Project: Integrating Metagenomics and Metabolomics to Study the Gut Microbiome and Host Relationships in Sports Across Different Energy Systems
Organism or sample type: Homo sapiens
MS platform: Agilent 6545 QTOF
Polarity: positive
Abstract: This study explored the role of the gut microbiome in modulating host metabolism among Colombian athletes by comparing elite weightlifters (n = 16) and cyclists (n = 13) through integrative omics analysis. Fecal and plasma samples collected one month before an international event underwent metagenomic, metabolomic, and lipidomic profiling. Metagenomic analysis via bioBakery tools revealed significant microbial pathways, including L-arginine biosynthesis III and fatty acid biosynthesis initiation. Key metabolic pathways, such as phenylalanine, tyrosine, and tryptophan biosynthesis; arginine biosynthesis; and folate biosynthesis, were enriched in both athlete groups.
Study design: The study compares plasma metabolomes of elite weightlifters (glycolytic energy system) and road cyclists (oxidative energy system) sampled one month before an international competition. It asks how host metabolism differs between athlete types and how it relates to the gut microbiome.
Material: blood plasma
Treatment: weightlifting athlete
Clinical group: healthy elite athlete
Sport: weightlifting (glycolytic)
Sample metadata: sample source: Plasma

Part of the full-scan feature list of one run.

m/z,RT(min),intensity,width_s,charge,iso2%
379.285,15.83,1.0e4,5,-,-
503.410,15.88,1.7e4,6,1,14
521.421,15.89,7.7e4,9,1,9
561.414,15.89,4.9e4,9,1,-
696.652,15.89,1.2e4,27,1,-
828.553,15.91,1.4e5,6,1,-
725.559,15.91,1.2e5,6,1,-
804.554,15.91,9.7e4,6,1,-
723.543,15.91,3.5e4,6,-,-
754.538,15.91,3.1e4,6,1,-
792.590,15.91,1.6e4,72,-,-
778.538,15.91,1.5e4,6,1,-
844.527,15.91,1.5e4,16,1,-
313.167,15.91,1.0e4,4,-,-
802.549,15.91,9.7e3,8,-,-
806.572,15.93,6.3e5,73,1,-
406.330,15.93,1.5e5,8,1,4
770.603,15.93,2.3e4,163,1,-
339.382,15.93,1.6e4,8,-,-
360.324,15.93,1.2e4,8,-,-
801.554,15.93,1.1e4,8,-,-
338.343,15.94,7.3e5,10,1,3
321.316,15.94,2.2e4,10,1,-
384.348,15.94,2.1e4,10,1,-
422.304,15.94,1.9e4,9,-,-
540.500,15.98,1.3e4,6,1,-
563.429,15.99,1.1e5,4,1,8
281.248,15.99,3.3e4,4,1,-
732.607,15.99,1.5e4,46,1,-
474.314,15.99,1.5e4,4,-,-
557.457,15.99,1.1e4,4,1,-
579.404,15.99,1.1e4,4,-,-
746.604,16.06,1.2e4,156,1,-
469.390,16.07,2.1e4,5,1,-
491.371,16.07,1.3e4,7,1,-
284.295,16.07,9.2e3,5,-,-
577.484,16.09,1.8e4,6,1,-
808.585,16.11,2.6e5,115,-,-
828.554,16.11,1.6e5,5,1,-
725.559,16.11,1.5e5,5,1,13
804.554,16.11,1.1e5,5,1,-
796.616,16.11,2.4e4,170,1,-
778.538,16.11,1.7e4,5,1,-
339.183,16.11,1.3e4,5,-,-
818.603,16.11,1.2e4,8,-,-
419.316,16.11,1.2e4,45,-,-
824.555,16.11,1.2e4,8,1,33
741.533,16.11,1.1e4,20,-,-
820.610,16.11,9.3e3,10,-,-
780.554,16.12,4.9e5,5,1,-
832.585,16.12,8.9e4,6,1,-
834.602,16.12,7.8e4,75,1,25
796.527,16.12,3.9e4,42,1,-
754.538,16.12,3.4e4,5,1,-
766.537,16.12,2.5e4,6,1,-
816.590,16.12,2.3e4,5,1,-
856.585,16.12,2.2e4,7,1,-
790.574,16.12,2.1e4,6,1,-
822.541,16.12,1.2e4,11,1,-
802.539,16.12,1.1e4,5,-,-
793.593,16.12,1.0e4,124,-,-
615.460,16.12,1.0e4,5,-,-
752.522,16.12,1.0e4,7,1,-
575.468,16.12,9.6e3,6,1,-
810.602,16.14,2.2e5,111,1,-
666.641,16.16,9.9e3,19,1,-
792.556,16.17,1.8e4,15,1,-
812.670,16.17,1.5e4,144,-,-
563.429,16.24,4.2e4,4,1,9
281.248,16.24,2.9e4,4,-,-
310.311,16.26,4.5e4,5,1,-
623.453,16.26,1.3e4,5,2,-
159.065,16.26,1.0e4,4,-,-
518.370,16.27,2.1e4,4,1,-
381.300,16.27,1.3e4,5,-,-
601.440,16.29,2.2e4,5,2,-
281.051,16.29,1.3e4,8,1,15
495.405,16.29,1.0e4,5,-,-
523.436,16.29,1.0e4,5,-,-
612.165,16.31,1.2e4,7,-,-
744.556,16.32,4.9e4,56,1,-
772.618,16.32,1.1e4,106,-,-
575.468,16.32,1.0e4,6,-,-
284.295,16.32,1.0e4,5,-,-
593.478,16.32,9.5e3,7,-,-
579.427,16.34,2.4e4,5,2,-
813.683,16.34,1.4e4,161,-,-
811.667,16.36,2.4e4,127,-,-
787.662,16.36,1.7e4,10,-,-
557.414,16.39,2.2e4,5,2,-
731.543,16.41,1.9e4,46,-,-
494.567,16.42,1.6e4,5,1,-
535.401,16.44,1.5e4,6,2,-
730.540,16.47,4.1e4,45,-,-
758.686,16.47,2.0e4,18,-,-
612.165,16.47,1.7e4,8,1,44
640.589,16.49,4.5e4,5,1,12
336.327,16.49,2.1e4,5,1,-
523.437,16.49,1.2e4,7,1,-
513.388,16.49,9.6e3,5,2,-
647.514,16.50,1.2e4,14,1,-
495.405,16.50,9.4e3,4,-,-
406.330,16.52,1.9e4,6,-,-
341.306,16.52,1.1e4,4,-,-
806.631,16.54,4.2e4,9,-,-
666.605,16.54,1.7e4,7,1,-
340.358,16.54,1.5e4,8,1,-
577.484,16.54,1.5e4,6,1,-
759.640,16.55,8.5e4,68,1,-
531.409,16.55,2.6e4,12,1,11
610.578,16.55,1.1e4,5,1,-
784.647,16.57,4.2e4,43,-,-
758.575,16.59,1.4e6,89,1,29
563.430,16.59,2.9e4,4,1,12
484.343,16.60,1.3e4,4,1,-
628.195,16.62,2.0e4,4,1,41
416.353,16.62,1.9e4,5,1,-
371.102,16.62,1.3e4,5,-,-
772.588,16.65,2.7e4,128,-,-
366.374,16.65,1.8e4,8,1,-
731.604,16.65,1.6e4,100,-,-
270.316,16.72,1.3e4,153,-,-
787.661,16.74,1.8e4,8,-,-
577.484,16.77,2.6e4,5,-,-
744.588,16.77,2.4e4,114,1,-
595.494,16.77,1.9e4,5,-,-
729.592,16.78,7.4e4,45,1,-
773.591,16.78,1.3e4,145,-,-
700.559,16.80,1.3e4,5,-,-
568.429,16.82,6.4e4,4,1,10
764.542,16.83,1.9e4,34,-,-
521.423,16.83,1.0e4,4,1,-
656.532,16.85,1.4e4,5,1,-
685.437,16.87,1.3e4,30,-,-
709.517,16.87,9.3e3,23,-,-
680.482,16.88,3.2e4,29,-,-
612.507,16.88,1.9e4,5,1,-
814.627,16.88,1.3e4,144,1,-
765.544,16.88,1.0e4,34,-,-
663.456,16.90,2.8e5,26,1,11
407.389,16.90,1.5e4,4,1,-
568.479,16.92,1.9e4,5,1,-
708.513,16.92,1.8e4,24,-,-
591.460,16.92,1.5e4,6,1,-
524.453,16.95,1.8e4,5,1,-
681.485,16.95,1.7e4,30,1,-
366.374,16.95,1.4e4,8,1,-
522.599,16.98,2.7e4,7,1,8
480.427,16.98,1.6e4,6,1,-
547.437,16.98,9.3e3,5,-,-
833.302,17.00,3.5e4,10,-,-
615.461,17.00,2.1e4,5,1,-
593.477,17.00,1.6e4,11,1,-
419.374,17.00,1.2e4,6,1,-
375.348,17.00,1.0e4,6,-,-
298.348,17.02,2.5e4,183,-,-
682.547,17.02,1.0e4,6,1,-
673.530,17.03,1.3e4,24,1,-
862.627,17.03,1.3e4,7,1,18
520.437,17.05,7.4e4,16,1,8
566.414,17.05,2.8e4,5,1,-
638.521,17.05,1.3e4,5,1,-
577.484,17.07,5.5e4,8,1,-
595.495,17.07,5.3e4,7,1,-
559.473,17.07,1.3e4,9,1,-
633.452,17.07,9.2e3,10,-,-
279.232,17.08,1.7e4,10,1,-
594.495,17.08,1.5e4,5,-,-
634.454,17.08,9.6e3,95,-,-
584.264,17.10,5.2e5,5,-,-
585.269,17.10,3.4e5,5,1,5
299.140,17.10,2.4e5,5,1,2
668.621,17.10,6.7e4,7,1,12
581.240,17.10,4.5e4,5,-,-
283.108,17.10,3.6e4,5,1,-
582.246,17.10,2.8e4,6,-,-
286.132,17.10,2.7e4,5,1,-
583.254,17.10,2.1e4,5,-,-
607.253,17.10,1.7e4,5,1,-
1042.688,17.10,1.4e4,5,1,-
603.222,17.10,1.4e4,5,1,-
610.185,17.11,4.8e4,20,1,48
550.469,17.11,1.5e4,5,1,-
577.127,17.13,9.2e3,53,-,-
506.441,17.15,1.1e4,6,1,-
758.650,17.16,1.0e5,21,-,-
828.553,17.16,1.9e4,6,1,-
830.566,17.16,1.1e4,7,-,-
694.636,17.16,1.1e4,11,1,-
523.437,17.16,9.2e3,8,-,-
756.556,17.18,9.7e4,44,1,-
833.588,17.18,2.1e4,5,-,-
638.610,17.18,1.9e4,7,1,-
778.539,17.18,1.9e4,23,1,-
802.537,17.18,1.7e4,6,1,-
575.468,17.18,1.6e4,12,1,-
597.449,17.18,9.8e3,10,1,-
786.660,17.20,4.2e4,106,-,-
519.403,17.20,3.9e4,8,-,-
689.561,17.21,4.4e4,38,1,-
